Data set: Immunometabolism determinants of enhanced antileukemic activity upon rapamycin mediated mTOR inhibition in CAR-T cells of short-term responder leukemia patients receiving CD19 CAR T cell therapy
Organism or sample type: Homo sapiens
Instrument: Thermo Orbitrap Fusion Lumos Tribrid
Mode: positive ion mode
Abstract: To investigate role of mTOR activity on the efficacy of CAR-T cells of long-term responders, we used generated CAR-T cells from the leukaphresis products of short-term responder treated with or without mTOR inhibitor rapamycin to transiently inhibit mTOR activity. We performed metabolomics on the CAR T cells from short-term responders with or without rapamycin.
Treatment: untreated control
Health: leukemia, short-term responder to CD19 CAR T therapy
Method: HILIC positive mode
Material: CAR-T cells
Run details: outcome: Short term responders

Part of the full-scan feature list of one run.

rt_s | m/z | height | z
293 | 96.044 | 1.2e5 | -
294 | 860.614 | 3.4e5 | -
294 | 856.584 | 3.2e5 | -
294 | 862.630 | 2.2e5 | -
295 | 731.606 | 1.8e5 | -
295 | 826.665 | 1.2e5 | -
296 | 100.076 | 7.1e5 | -
296 | 820.621 | 6.2e5 | -
296 | 818.606 | 5.1e5 | 1
296 | 129.066 | 4.9e5 | -
296 | 127.087 | 4.5e5 | -
296 | 629.196 | 1.5e5 | -
296 | 139.123 | 8.0e5 | 1
296 | 81.045 | 7.0e5 | -
296 | 830.569 | 3.4e5 | 1
296 | 857.588 | 2.1e5 | -
296 | 806.606 | 2.1e5 | -
296 | 861.618 | 1.6e5 | -
297 | 224.176 | 2.0e5 | -
297 | 211.144 | 1.3e5 | -
297 | 805.593 | 1.2e5 | -
298 | 81.045 | 7.7e5 | -
298 | 147.977 | 2.4e5 | -
298 | 168.113 | 1.2e5 | -
300 | 100.076 | 8.2e5 | -
300 | 123.100 | 4.5e5 | -
300 | 821.624 | 3.2e5 | -
300 | 253.191 | 1.2e5 | -
300 | 797.624 | 1.2e6 | -
300 | 833.588 | 6.3e5 | -
300 | 824.651 | 3.2e5 | -
300 | 178.123 | 1.8e5 | -
300 | 172.133 | 1.2e5 | -
301 | 360.362 | 1.5e5 | -
301 | 74.098 | 2.7e5 | -
301 | 134.096 | 1.8e5 | -
301 | 153.139 | 1.5e5 | -
301 | 702.214 | 1.5e5 | -
302 | 832.584 | 1.2e6 | -
302 | 822.636 | 5.3e5 | 1
302 | 840.643 | 3.8e5 | -
302 | 822.599 | 3.5e5 | -
302 | 112.039 | 1.5e5 | -
302 | 866.660 | 1.2e5 | -
302 | 807.610 | 1.4e5 | -
304 | 804.590 | 1.5e5 | -
304 | 333.335 | 1.3e5 | -
304 | 81.045 | 8.1e5 | -
304 | 139.123 | 7.8e5 | -
304 | 213.113 | 2.1e5 | -
304 | 155.107 | 1.3e5 | -
305 | 100.076 | 8.9e5 | -
305 | 95.060 | 4.5e5 | -
305 | 782.604 | 3.6e5 | -
305 | 131.162 | 2.4e5 | -
305 | 841.650 | 2.3e5 | -
305 | 823.602 | 2.1e5 | -
305 | 72.081 | 1.6e5 | -
305 | 512.415 | 1.4e5 | -
305 | 183.102 | 1.3e5 | -
306 | 129.066 | 3.6e5 | -
306 | 824.614 | 2.6e5 | 1
306 | 838.630 | 1.2e6 | 1
306 | 792.590 | 7.8e5 | 1
306 | 90.066 | 3.0e5 | -
306 | 820.583 | 1.5e5 | -
306 | 802.575 | 1.5e5 | -
306 | 100.112 | 1.4e5 | -
306 | 205.170 | 1.2e5 | -
307 | 144.989 | 3.4e5 | -
307 | 90.068 | 1.6e5 | -
307 | 496.421 | 1.4e5 | -
308 | 86.060 | 6.5e5 | -
308 | 75.100 | 5.8e5 | -
308 | 114.066 | 5.1e5 | -
308 | 90.178 | 1.7e5 | -
308 | 258.207 | 1.5e5 | -
308 | 231.124 | 1.2e5 | -
308 | 169.097 | 1.2e5 | -
308 | 777.562 | 1.3e6 | -
308 | 826.630 | 1.7e5 | -
308 | 196.181 | 1.5e5 | -
308 | 262.191 | 1.2e5 | -
308 | 194.118 | 1.2e5 | -
309 | 121.966 | 1.4e6 | -
309 | 89.843 | 1.7e5 | -
309 | 152.107 | 1.6e5 | -
309 | 452.395 | 1.6e5 | -
309 | 254.175 | 1.2e5 | -
310 | 123.964 | 7.7e5 | -
310 | 242.284 | 1.2e5 | -
310 | 181.033 | 1.3e5 | -
311 | 164.007 | 1.3e5 | -
312 | 99.055 | 5.5e5 | -
312 | 187.957 | 1.6e5 | -
312 | 112.039 | 1.3e5 | -
312 | 218.212 | 1.2e5 | -
312 | 774.543 | 1.2e6 | -
312 | 86.060 | 7.2e5 | -
312 | 178.289 | 3.4e5 | -
